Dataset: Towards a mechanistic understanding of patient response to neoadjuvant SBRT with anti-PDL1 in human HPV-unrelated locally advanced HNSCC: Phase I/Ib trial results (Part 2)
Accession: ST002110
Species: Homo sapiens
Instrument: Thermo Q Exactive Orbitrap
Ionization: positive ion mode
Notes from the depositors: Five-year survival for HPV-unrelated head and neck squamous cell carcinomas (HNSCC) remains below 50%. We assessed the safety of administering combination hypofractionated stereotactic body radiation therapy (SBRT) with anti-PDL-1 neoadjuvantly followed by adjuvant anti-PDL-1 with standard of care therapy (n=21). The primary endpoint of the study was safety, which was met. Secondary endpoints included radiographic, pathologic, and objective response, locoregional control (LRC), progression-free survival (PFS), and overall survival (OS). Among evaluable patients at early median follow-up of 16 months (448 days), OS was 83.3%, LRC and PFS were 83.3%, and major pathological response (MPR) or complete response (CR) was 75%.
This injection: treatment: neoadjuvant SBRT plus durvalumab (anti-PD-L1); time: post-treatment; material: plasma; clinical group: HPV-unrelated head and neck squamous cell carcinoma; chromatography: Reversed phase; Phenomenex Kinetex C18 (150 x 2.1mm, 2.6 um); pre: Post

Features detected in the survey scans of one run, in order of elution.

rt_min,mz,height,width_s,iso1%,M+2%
1.49,160.133,4.6e4,13,-,-
1.50,115.039,2.4e4,2,-,-
1.51,209.092,7.8e4,10,-,-
1.51,185.153,2.6e4,2,-,-
1.51,97.040,3.0e4,13,-,-
1.52,99.014,7.1e4,10,-,-
1.52,102.508,3.6e4,7,-,-
1.52,266.086,2.9e4,8,-,-
1.52,271.074,2.5e4,4,-,-
1.52,159.006,2.4e4,4,-,-
1.52,193.999,3.1e4,6,-,-
1.54,103.054,5.1e4,10,-,-
1.54,118.065,3.9e4,24,-,-
1.54,131.049,3.8e4,6,-,-
1.54,157.122,2.4e4,4,-,-
1.54,229.055,4.8e4,10,-,-
1.54,176.128,2.9e4,7,-,-
1.55,114.966,2.5e4,9,-,-
1.55,117.102,7.6e4,17,-,-
1.55,145.134,7.6e4,13,-,-
1.55,133.097,2.9e4,6,-,-
1.55,198.978,2.6e4,3,-,-
1.56,252.071,2.0e5,17,-,-
1.56,144.138,8.3e4,17,-,-
1.56,204.989,4.8e4,22,-,-
1.56,128.071,3.6e4,36,-,-
1.56,227.200,3.6e4,16,-,-
1.56,187.981,3.4e4,4,-,-
1.56,223.096,3.3e4,13,-,-
1.56,631.803,3.0e4,2,-,-
1.56,153.127,2.6e4,5,-,-
1.56,94.065,2.5e4,8,-,-
1.56,192.967,2.3e4,5,-,-
1.57,177.952,3.6e5,46,-,-
1.57,224.076,2.4e5,13,-,-
1.57,112.520,1.4e5,4,-,-
1.57,210.024,8.6e4,16,-,-
1.57,143.931,4.2e4,42,-,-
1.57,157.974,3.5e4,21,-,-
1.57,493.965,3.4e4,6,-,-
1.57,138.055,3.3e4,18,-,-
1.57,208.039,3.1e4,4,-,-
1.57,155.991,3.1e4,2,-,-
1.57,379.990,3.0e4,10,-,-
1.57,159.102,2.9e4,4,-,-
1.57,235.169,2.9e4,4,-,-
1.57,160.097,2.8e4,5,-,-
1.57,223.080,2.5e4,3,-,-
1.57,358.996,2.4e4,5,-,-
1.58,182.029,1.8e5,16,-,-
1.58,127.123,4.9e4,14,-,-
1.58,85.028,2.6e4,6,-,-
1.58,157.097,2.6e4,4,-,-
1.58,221.994,2.5e4,3,-,-
1.58,155.933,2.2e4,3,-,-
1.58,84.044,3.9e5,56,-,-
1.58,199.999,9.5e4,44,-,-
1.58,83.085,3.5e4,17,-,-
1.58,173.117,3.1e4,15,-,-
1.58,195.138,2.9e4,10,-,-
1.58,181.122,2.9e4,9,-,-
1.58,170.949,2.7e4,8,-,-
1.59,324.217,1.1e5,24,-,-
1.59,100.957,1.0e5,58,-,-
1.59,144.102,4.0e4,19,-,-
1.59,160.986,3.6e4,7,-,-
1.59,335.908,3.0e4,5,-,-
1.59,126.055,2.9e4,8,-,-
1.59,101.079,2.2e4,6,-,-
1.60,125.972,1.6e5,49,-,-
1.60,178.949,1.4e5,47,-,-
1.60,110.522,9.1e4,10,-,-
1.60,189.959,6.4e4,14,-,-
1.60,127.075,5.4e4,14,-,-
1.60,293.884,4.3e4,38,-,-
1.60,124.097,4.0e4,28,-,-
1.60,92.071,3.6e4,16,-,-
1.60,139.087,3.3e4,17,-,-
1.60,236.947,3.0e4,10,-,-
1.60,163.970,2.9e4,10,-,-
1.60,184.018,2.6e4,3,-,-
1.60,110.060,2.6e4,8,-,-
1.60,85.078,2.5e4,4,-,-
1.60,209.153,2.4e4,5,-,-
1.60,148.097,7.1e4,18,-,-
1.60,162.112,4.1e4,6,-,-
1.60,173.984,3.4e4,9,-,-
1.60,306.916,3.2e4,7,-,-
1.60,98.096,3.1e4,10,-,-
1.60,310.898,3.1e4,8,-,-
1.60,124.039,2.7e4,14,-,-
1.61,172.985,2.5e4,4,-,-
1.61,351.020,4.9e4,14,-,-
1.61,159.113,3.9e4,12,-,-
1.61,77.999,3.0e4,5,-,-
1.61,97.065,2.3e4,4,-,-
1.61,135.927,2.2e4,3,-,-
1.63,211.136,3.5e4,9,-,-
1.63,137.079,3.2e4,7,-,-
1.63,187.981,3.0e4,2,-,-
1.63,153.127,3.0e4,6,-,-
1.63,486.961,2.8e4,8,-,-
1.63,114.965,2.7e4,7,-,-
1.63,294.882,2.7e4,4,-,-
1.63,153.074,2.5e4,2,-,-
1.63,155.974,7.5e4,48,-,-
1.63,337.061,3.2e4,12,-,-
1.63,172.169,2.9e4,3,-,-
1.63,187.133,2.5e4,3,-,-
1.64,101.096,3.6e4,15,-,-
1.64,235.169,2.9e4,3,-,-
1.66,130.123,3.0e4,3,-,-
1.66,102.508,3.5e4,5,-,-
1.66,236.095,3.0e4,3,-,-
1.66,493.965,2.7e4,5,-,-
1.66,88.004,2.5e4,3,-,-
1.67,252.943,3.3e4,6,-,-
1.67,153.938,2.7e4,3,-,-
1.68,163.970,2.9e4,3,-,-
1.68,123.117,2.8e4,3,-,-
1.68,238.952,2.7e4,3,-,-
1.68,209.154,2.3e4,4,-,-
1.69,101.011,6.1e4,7,-,-
1.69,142.967,5.1e4,50,-,-
1.69,133.101,3.7e4,42,-,-
1.69,297.861,3.2e4,2,-,-
1.69,198.978,2.8e4,4,-,-
1.69,100.967,2.0e5,47,-,-
1.69,125.071,1.1e5,5,-,-
1.69,128.107,4.8e4,23,-,-
1.69,222.112,4.5e4,3,-,-
1.69,330.915,3.7e4,9,-,-
1.69,204.966,2.6e4,3,-,-
1.70,112.520,1.7e5,7,-,-
1.70,247.166,1.0e5,2,-,-
1.70,129.102,9.3e4,2,-,-
1.70,186.956,2.1e5,30,-,-
1.70,151.097,2.0e5,4,-,-
1.70,227.982,9.1e4,11,-,-
1.70,208.133,8.5e4,2,-,-
1.70,127.968,7.3e4,13,-,-
1.70,156.981,6.2e4,40,-,-
1.71,220.118,2.1e5,1,-,-
1.71,182.081,9.6e4,3,-,-
1.71,110.522,9.3e4,5,-,-
1.71,201.976,5.7e4,17,-,-
1.71,120.081,5.6e4,3,-,-
1.71,195.123,3.2e5,2,-,-
1.71,154.967,2.0e5,53,-,-
1.71,709.935,1.5e5,1,-,-
1.71,192.138,1.4e5,1,-,-
1.71,166.086,1.3e5,2,-,-
1.71,79.498,9.8e4,48,-,-
1.72,232.027,4.0e5,2,-,-
1.72,191.978,3.8e5,1,-,-
1.72,145.979,3.7e5,1,-,-
1.72,137.987,3.0e5,5,-,-
1.72,148.953,3.0e5,2,-,-
1.72,100.513,2.4e5,50,-,-
1.72,334.911,1.7e5,30,-,-
1.72,188.978,1.6e5,54,-,-
1.72,147.977,1.6e5,2,-,-
1.72,169.977,1.5e5,9,-,-
1.72,356.009,1.4e5,5,-,-
1.72,165.983,1.3e5,12,-,-
1.72,150.951,1.2e5,1,-,-
1.72,131.962,1.1e5,1,-,-
1.72,168.999,1.0e5,5,-,-
1.72,112.967,8.8e4,7,-,-
1.72,125.964,7.4e4,13,-,-
1.72,391.986,4.5e4,4,-,-
1.73,201.008,3.3e5,6,-,-
1.73,143.073,2.7e5,1,-,-
1.73,98.961,2.4e5,58,-,-
1.73,125.107,2.2e5,2,-,-
1.73,276.180,2.1e5,1,-,-
1.73,242.034,2.1e5,5,-,-
1.73,247.128,2.0e5,1,-,-
1.73,89.060,1.7e5,58,-,-
1.73,180.159,1.6e5,24,-,-
1.73,378.041,1.5e5,3,-,-
1.73,136.112,1.3e5,3,-,-
1.73,170.118,1.2e5,1,-,-
1.73,166.991,1.1e5,11,-,-
1.73,203.994,1.1e5,7,-,-
1.73,149.988,1.1e5,3,-,-
1.73,183.989,9.7e4,5,-,-
1.73,224.128,9.5e4,13,-,-
1.73,166.999,9.2e4,2,-,-
1.73,155.994,8.5e4,5,-,-
1.73,224.988,8.2e4,4,-,-
1.73,310.021,8.0e4,5,-,-
1.73,166.004,7.0e4,3,-,-
1.73,139.075,6.5e4,47,-,-
1.73,184.018,5.9e4,4,-,-
1.73,91.507,5.8e4,5,-,-
1.73,99.080,5.5e4,4,-,-
1.73,221.994,4.9e4,3,-,-
1.73,215.010,4.9e4,4,-,-
1.73,173.081,4.8e4,23,-,-
1.73,208.039,4.2e4,3,-,-
1.73,155.107,2.5e5,2,-,-
1.73,550.098,2.4e5,1,-,-
1.73,206.095,2.1e5,1,-,-
1.73,297.991,2.0e5,1,-,-
1.73,309.016,1.8e5,1,-,-
1.73,296.993,1.7e5,1,-,-
1.73,158.084,1.6e5,1,-,-
1.73,95.085,1.4e5,1,-,-
1.73,262.038,1.2e5,1,-,-
1.73,109.101,6.8e4,2,-,-
1.73,69.994,4.4e4,4,-,-
1.74,300.201,2.9e5,1,-,-
1.74,98.014,1.7e5,14,-,-
1.74,283.175,1.6e5,1,-,-
1.74,120.025,7.7e4,2,-,-
1.74,397.072,7.2e4,4,-,-
1.74,155.991,6.3e4,3,-,-
1.74,228.232,5.2e4,13,-,-
1.74,81.070,5.1e4,35,-,-
1.74,159.988,4.0e4,2,-,-
1.74,349.007,2.5e5,54,-,-
1.74,178.991,2.5e5,12,-,-
1.74,313.085,2.4e5,1,-,-
1.74,150.996,2.0e5,11,-,-
1.74,111.984,1.5e5,14,-,-
1.74,333.913,1.3e5,6,-,-
1.74,167.107,1.2e5,4,-,-
1.74,164.136,1.1e5,48,-,-
1.74,165.031,1.1e5,35,-,-
1.74,110.060,8.6e4,2,-,-
1.74,331.914,8.0e4,24,-,-
1.74,153.091,7.8e4,12,-,-
1.74,323.885,6.8e4,6,-,-
1.74,324.883,6.6e4,31,-,-
1.74,115.075,6.1e4,56,-,-
1.74,169.086,4.6e4,5,-,-
1.75,143.107,9.5e4,2,-,-
1.75,196.993,8.4e4,5,-,-
1.75,817.960,8.1e4,1,-,-
1.75,190.050,7.7e4,3,-,-
1.75,70.492,7.1e4,5,-,-
1.75,237.020,6.8e4,2,-,-
1.75,182.018,5.7e4,3,-,-
1.75,721.282,2.9e5,2,-,-
1.75,130.159,1.4e5,2,-,-
1.75,176.143,8.7e4,1,-,-
1.75,125.529,6.8e4,7,-,-
1.76,135.102,2.8e5,4,-,-
1.76,241.203,3.4e5,1,-,-
1.76,342.110,2.8e5,1,-,-
1.77,287.100,3.2e5,1,-,-
1.77,130.050,1.7e5,2,-,-
1.78,453.343,3.3e5,2,-,-
1.78,826.819,2.2e5,2,-,-
1.78,567.114,2.0e5,5,-,-
1.78,566.427,1.9e5,1,-,-
1.78,171.138,3.5e5,2,-,-
1.78,959.214,1.8e5,2,-,-
1.78,85.078,1.7e5,6,-,-
1.78,780.963,1.5e5,3,-,-
1.78,966.831,1.1e5,3,-,-
1.79,966.441,3.8e5,2,-,-
1.79,966.498,3.4e5,2,-,-
1.79,966.384,3.3e5,1,-,-
1.79,185.165,2.4e5,2,-,-
1.79,881.749,1.4e5,2,89,-
1.79,966.330,2.4e5,2,-,-
1.79,966.720,2.1e5,2,-,-
1.79,959.494,1.9e5,2,-,-
1.79,142.987,7.8e4,8,-,-
1.80,112.519,4.0e5,7,-,-
1.80,966.552,2.5e5,2,-,-
1.80,257.167,2.1e5,2,-,-
1.80,378.040,8.3e4,5,-,-
1.80,100.967,7.6e4,5,-,-
1.80,190.050,5.9e4,7,-,-
1.80,110.522,2.6e5,4,-,-
1.80,171.034,1.3e5,6,-,-
1.80,169.086,7.2e4,4,-,-
1.80,149.117,6.5e4,1,-,-
1.80,171.993,5.0e4,4,-,-
1.81,160.984,2.0e5,9,-,-
1.81,185.007,1.1e5,7,-,-
1.81,123.055,5.2e4,5,-,-
1.81,122.096,3.9e5,2,-,-
1.81,228.007,3.3e5,7,-,-
1.81,94.045,2.8e5,7,-,-
1.81,354.056,2.6e5,2,-,-
1.81,221.128,2.5e5,1,-,-
1.81,93.037,1.7e5,3,-,-
1.81,299.148,1.5e5,2,-,-
1.81,211.144,1.4e5,2,-,-
1.81,139.018,1.3e5,7,-,-
1.81,134.060,1.2e5,3,-,-
1.81,237.019,1.2e5,6,-,-
1.81,184.018,1.2e5,5,-,-
1.81,356.053,9.7e4,1,-,-
1.81,102.055,8.1e4,6,-,-
1.81,91.507,7.8e4,6,-,-
1.81,166.999,7.5e4,5,-,-
1.81,185.154,7.4e4,2,-,-
1.81,109.101,7.3e4,5,-,-
1.81,137.096,7.0e4,6,-,-
1.81,200.996,6.7e4,5,-,-
1.81,145.954,6.4e4,4,-,-
1.81,195.122,6.1e4,5,-,-
1.81,326.937,6.1e4,4,-,-
1.81,174.953,5.8e4,4,-,-
1.81,184.133,5.3e4,3,-,-
1.81,145.035,5.2e4,4,-,-
1.81,199.999,5.0e4,4,-,-
1.82,140.951,1.4e5,13,-,-
1.82,169.122,1.4e5,4,-,-
1.82,186.221,1.2e5,1,-,-
1.82,143.107,1.1e5,2,-,-
1.82,192.022,9.3e4,6,-,-
1.82,383.982,9.1e4,6,-,-
1.82,130.086,8.7e4,7,-,-
1.82,209.201,8.1e4,1,-,-
1.82,111.039,7.3e4,4,-,-
1.82,119.014,6.8e4,4,-,-
1.82,159.989,6.2e4,5,-,-
1.82,354.931,5.7e4,5,-,-
1.82,208.039,5.6e4,4,-,-
1.82,86.096,5.5e4,5,-,-
1.83,271.165,1.6e5,2,-,-
1.83,168.999,9.8e4,7,-,-
1.83,190.979,8.8e4,5,-,-
1.83,330.227,6.7e4,3,-,-
1.83,112.967,6.5e4,5,-,-
1.83,69.994,6.2e4,3,-,-
1.83,241.179,5.6e4,1,-,-
1.84,153.993,4.0e5,8,-,-
1.84,269.042,3.8e5,3,-,-
1.84,200.012,3.4e5,7,-,-
1.84,302.232,3.3e5,1,-,-
1.84,213.983,2.7e5,7,-,-
1.84,181.988,2.5e5,7,-,-
1.84,138.995,2.4e5,9,-,-
1.84,521.342,2.3e5,5,-,-
1.84,182.012,2.1e5,8,-,-
1.84,152.995,2.0e5,7,-,-
1.84,219.976,1.9e5,6,-,-
1.84,124.956,1.9e5,8,-,-
1.84,224.011,1.8e5,7,-,-
1.84,271.038,1.7e5,3,-,-
1.84,267.042,1.7e5,3,-,-
1.84,200.070,1.6e5,3,-,-
1.84,251.185,1.5e5,1,-,-
1.84,108.023,1.5e5,12,-,-
1.84,718.280,1.2e5,2,-,-
1.84,560.305,1.1e5,1,-,-
1.84,302.019,1.1e5,6,-,-
1.84,333.913,1.0e5,5,-,-
1.84,195.020,9.5e4,6,-,-
1.84,175.511,8.3e4,6,-,-
1.84,206.081,7.3e4,1,-,-
1.84,90.055,6.9e4,5,-,-
1.84,133.993,6.4e4,4,-,-
1.84,354.011,6.1e4,6,-,-
1.84,207.174,5.7e4,2,-,-
1.84,201.975,5.7e4,5,-,-
1.84,212.986,5.7e4,5,-,-
1.84,297.001,5.0e4,2,-,-
1.84,97.514,4.8e4,4,-,-
1.84,92.503,4.7e4,6,-,-
1.84,207.017,4.0e5,8,-,-
1.84,113.071,1.1e5,5,-,-
1.84,102.066,1.1e5,8,-,-
1.84,167.107,9.2e4,5,-,-
1.84,547.357,7.6e4,7,-,-
1.84,85.067,7.5e4,3,-,-
1.84,183.988,7.1e4,4,-,-
1.84,104.070,6.8e4,5,-,-
1.84,152.047,6.4e4,3,-,-
1.84,484.979,5.0e4,5,-,-
1.84,187.984,4.9e4,4,-,-
1.84,165.991,4.8e4,7,-,-
1.85,81.045,3.1e5,8,-,-
1.85,110.522,2.9e5,1,-,-
1.85,74.096,2.8e5,9,-,-
1.85,133.530,2.7e5,6,-,-
1.85,114.016,2.6e5,7,-,-
1.85,109.022,2.3e5,7,-,-
1.85,130.522,2.3e5,5,-,-
1.85,202.216,2.1e5,1,-,-
1.85,132.032,2.1e5,6,-,-
1.85,69.045,2.0e5,7,-,-
1.85,338.232,1.9e5,2,-,-
1.85,81.070,1.9e5,3,-,-
1.85,209.013,1.8e5,7,-,-
1.85,88.112,1.6e5,6,-,-
1.85,130.533,1.4e5,5,-,-
1.85,358.258,1.3e5,2,-,-
1.85,274.183,1.2e5,1,-,-
1.85,178.949,1.2e5,6,-,-
1.85,122.547,1.1e5,4,-,-
1.85,262.237,1.1e5,1,-,-
1.85,198.149,9.2e4,2,-,-
